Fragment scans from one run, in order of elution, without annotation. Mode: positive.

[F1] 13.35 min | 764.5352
mass|Relative intensity (%)
102.128|15.8
383.243|3.2
579.533|100.0
623.499|47.3
649.517|4.2
704.362|15.3

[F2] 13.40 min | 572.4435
mass|Relative intensity (%)
88.115|7.5
102.129|4.3
411.353|6.5
413.266|8.7
414.261|6.5
414.278|22.9
415.251|4.4
493.881|4.8
512.201|2.4
572.447|100.0

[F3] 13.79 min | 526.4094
mass|Relative intensity (%)
88.114|1.2
100.113|8.5
421.987|1.3
465.902|2.7
466.198|5.4
526.408|100.0

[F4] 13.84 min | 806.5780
mass|Relative intensity (%)
184.073|11.0
414.267|0.9
721.476|5.8
743.454|6.7
806.570|100.0

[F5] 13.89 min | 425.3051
mass|Relative intensity (%)
88.114|5.5
364.979|11.1
365.110|100.0

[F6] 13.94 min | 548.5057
mass|Relative intensity (%)
88.114|6.6
102.127|8.5
107.049|6.5
149.058|25.6
163.111|5.4
167.069|10.9
317.106|14.9
419.348|70.2
468.382|12.1
475.416|83.9
489.250|31.0
513.336|3.2
548.512|100.0

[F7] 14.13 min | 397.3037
mass|Relative intensity (%)
102.126|2.3
216.949|13.1
232.958|3.4
276.936|3.7
276.951|18.6
336.962|14.3
336.977|24.6
397.300|100.0

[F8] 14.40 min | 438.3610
mass|Relative intensity (%)
88.111|100.0
100.110|93.2

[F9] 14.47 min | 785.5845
mass|Relative intensity (%)
184.075|10.4
185.072|1.1
785.581|100.0

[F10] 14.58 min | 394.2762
mass|Relative intensity (%)
88.111|42.9
151.022|56.2
151.032|14.0
305.985|100.0
316.935|61.0
334.013|41.8
334.030|62.7

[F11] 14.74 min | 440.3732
mass|Relative intensity (%)
88.113|41.1
102.124|7.4
102.130|22.1
259.939|100.0
319.999|13.1
355.124|13.7

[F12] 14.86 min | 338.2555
mass|Relative intensity (%)
88.114|28.1
100.108|89.8
104.991|30.7
279.059|100.0

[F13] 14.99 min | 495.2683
mass|Relative intensity (%)
102.126|6.1
413.264|100.0
495.272|22.8

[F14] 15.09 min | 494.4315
mass|Relative intensity (%)
88.112|7.1
102.128|100.0
103.130|37.3

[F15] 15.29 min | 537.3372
mass|Relative intensity (%)
281.040|4.2
537.342|100.0

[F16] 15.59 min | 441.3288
mass|Relative intensity (%)
59.064|4.1
261.027|8.5
261.048|2.8
321.207|3.2
380.955|3.4
441.323|100.0

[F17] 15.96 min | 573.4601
mass|Relative intensity (%)
59.065|6.2
415.275|5.5
573.461|100.0

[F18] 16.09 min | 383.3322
mass|Relative intensity (%)
88.112|2.1
165.094|1.8
177.111|7.9
179.083|1.8
198.957|1.9
233.188|2.8
236.968|2.1
256.966|2.9
256.993|2.2
271.138|3.0
271.158|13.9
278.962|3.0
301.138|4.0
301.213|15.0
322.983|4.9
322.995|13.5
339.004|11.8
383.331|100.0

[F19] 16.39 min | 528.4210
mass|Relative intensity (%)
102.127|22.0
528.427|100.0

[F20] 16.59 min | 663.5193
mass|Relative intensity (%)
439.198|45.5
495.253|51.6
495.274|32.2
551.327|68.1
562.402|41.2
576.423|83.5
607.375|14.3
607.397|100.0

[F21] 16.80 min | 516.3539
mass|Relative intensity (%)
359.208|1.5
456.221|1.7
516.358|100.0

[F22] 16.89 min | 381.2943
mass|Relative intensity (%)
88.113|3.1
102.125|3.3
135.003|1.9
260.959|56.4
320.922|5.8
320.945|26.2
320.958|14.6
381.296|100.0

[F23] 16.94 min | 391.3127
mass|Relative intensity (%)
71.088|3.2
113.133|3.4
149.023|100.0
167.034|16.3
261.149|3.6
279.160|12.7

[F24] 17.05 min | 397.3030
mass|Relative intensity (%)
88.113|7.4
173.045|10.4
256.963|9.5
258.939|17.4
276.949|27.8
336.970|32.5
397.297|100.0

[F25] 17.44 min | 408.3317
mass|Relative intensity (%)
113.134|3.4
149.023|77.2
167.033|13.0
261.148|3.3
279.160|15.3
391.286|100.0
408.338|5.5

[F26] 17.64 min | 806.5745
mass|Relative intensity (%)
124.999|0.5
184.074|10.3
414.268|1.6
415.272|1.7
721.470|4.2
743.456|8.6
806.569|100.0

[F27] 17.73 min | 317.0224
mass|Relative intensity (%)
98.975|3.1
256.888|10.1
256.964|100.0

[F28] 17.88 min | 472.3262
mass|Relative intensity (%)
315.183|10.7
427.307|7.6
472.329|100.0

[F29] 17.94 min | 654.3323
mass|Relative intensity (%)
346.889|9.0
525.176|5.5
581.245|20.4
637.301|100.0
637.338|26.4
654.331|5.1

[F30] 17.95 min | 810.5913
mass|Relative intensity (%)
184.072|100.0
793.474|15.9

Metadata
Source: Rattus norvegicus
Run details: strain: low capacity runner (LCR); treatment: 10 minutes exercise; material: isolated skeletal muscle mitochondria (gastrocnemius); method: positive mode
Project: Metabolomics Workbench ST000671 - GNPS - LCR/HCR rat mitochondrial study
Tags: Metabolomics Workbench, ST000671, MS analysis
